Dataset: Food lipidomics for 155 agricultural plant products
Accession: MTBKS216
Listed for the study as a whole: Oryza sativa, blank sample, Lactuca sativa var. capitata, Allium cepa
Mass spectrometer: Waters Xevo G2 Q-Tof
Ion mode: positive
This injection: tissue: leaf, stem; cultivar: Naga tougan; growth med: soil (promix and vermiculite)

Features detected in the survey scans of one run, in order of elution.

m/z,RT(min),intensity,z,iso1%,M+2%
177.0533,0.29,6.8e2,-,-,-
289.0920,0.29,4.9e2,-,-,-
349.0878,0.29,4.1e2,-,-,-
251.1841,0.29,3.6e2,-,-,-
116.0721,0.29,3.2e2,-,-,-
360.1307,0.31,1.0e3,-,-,-
325.0949,0.31,9.3e2,-,-,-
134.0839,0.31,8.4e2,-,-,-
235.1535,0.31,7.9e2,-,-,-
155.1107,0.31,6.4e2,-,-,-
143.0356,0.31,5.7e2,-,-,-
147.9289,0.31,4.8e2,-,-,-
389.1630,0.31,4.5e2,-,-,-
179.0332,0.31,3.4e2,-,-,-
161.0462,0.31,3.2e2,-,-,-
203.1241,0.34,1.5e3,-,-,-
298.0993,0.34,1.0e3,-,-,-
171.1504,0.34,9.3e2,-,-,-
197.1195,0.34,8.2e2,-,-,-
227.1339,0.34,6.3e2,-,-,-
172.1349,0.34,5.0e2,-,-,-
191.1461,0.34,4.3e2,-,-,-
209.1538,0.34,7.6e2,-,-,-
191.1419,0.34,5.2e2,-,-,-
185.1169,0.34,4.7e2,-,-,-
193.1443,0.34,4.1e2,-,-,-
267.1629,0.34,3.6e2,-,-,-
200.0725,0.35,7.7e2,-,-,-
211.1353,0.35,7.2e2,-,-,-
366.0884,0.35,6.4e2,-,-,-
241.1471,0.35,3.2e2,-,-,-
218.0519,0.36,4.4e2,-,-,-
709.1770,0.36,4.1e2,-,-,-
247.0611,0.37,1.4e3,-,-,-
226.1443,0.37,9.4e2,-,-,-
211.1321,0.37,9.3e2,-,-,-
227.1635,0.37,6.7e2,-,-,-
239.1660,0.37,5.4e2,-,-,-
213.1479,0.37,3.7e2,-,-,-
181.1187,0.37,3.9e2,-,-,-
276.1959,0.38,7.8e2,-,-,-
231.1547,0.38,7.7e2,-,-,-
360.1274,0.38,4.6e2,-,-,-
200.0708,0.38,4.0e2,-,-,-
183.1467,0.38,3.9e2,-,-,-
349.2395,0.38,7.4e2,-,-,-
336.0508,0.38,3.5e2,-,-,-
155.1074,0.38,3.5e2,-,-,-
180.1000,0.39,1.4e3,-,-,-
147.9303,0.39,5.4e2,-,-,-
335.1994,0.39,4.7e2,-,-,-
155.9716,0.39,3.8e2,-,-,-
366.0814,0.39,7.1e2,-,-,-
402.1764,0.39,5.7e2,-,-,-
187.1318,0.39,5.4e2,-,-,-
218.0557,0.39,5.0e2,-,-,-
129.1021,0.39,3.4e2,-,-,-
178.1254,0.40,7.7e2,-,-,-
374.1451,0.40,6.9e2,-,-,-
287.0917,0.40,3.8e2,-,-,-
209.1484,0.41,4.0e2,-,-,-
149.1288,0.41,6.7e2,-,-,-
213.1434,0.42,8.5e2,-,-,-
309.2028,0.42,4.5e2,-,-,-
133.1007,0.42,3.7e2,-,-,-
270.2109,0.42,3.4e2,-,-,-
291.1929,0.42,7.0e2,-,-,-
213.1099,0.42,3.5e2,-,-,-
366.0868,0.43,6.7e2,-,-,-
159.1175,0.43,5.7e2,-,-,-
237.1533,0.43,5.1e2,-,-,-
197.1224,0.43,4.1e2,-,-,-
255.1607,0.43,4.0e2,-,-,-
177.1273,0.43,8.5e2,-,-,-
233.1527,0.43,4.1e2,-,-,-
149.1324,0.43,1.5e3,-,-,-
197.1554,0.43,5.5e2,-,-,-
228.1917,0.43,3.8e2,-,-,-
181.1240,0.44,7.5e2,-,-,-
235.1288,0.44,5.7e2,-,-,-
287.0863,0.44,3.6e2,-,-,-
213.1502,0.44,1.1e3,-,-,-
149.0231,0.44,3.9e2,-,-,-
182.9883,0.45,3.9e2,-,-,-
178.1259,0.45,5.2e2,-,-,-
201.1429,0.45,3.9e2,-,-,-
291.1967,0.46,3.9e2,-,-,-
188.9549,0.46,7.4e2,-,-,-
159.1117,0.46,3.5e2,-,-,-
144.9772,0.46,3.5e2,-,-,-
283.1535,0.46,9.3e2,-,-,-
268.1887,0.46,8.3e2,-,-,-
190.9557,0.46,4.3e2,-,-,-
155.1031,0.46,3.5e2,-,-,-
128.1062,0.46,3.5e2,-,-,-
155.9762,0.46,3.3e2,-,-,-
580.3303,0.47,3.4e2,-,-,-
179.1490,0.47,3.3e2,-,-,-
184.0830,0.47,3.2e2,-,-,-
177.0558,0.47,4.8e2,-,-,-
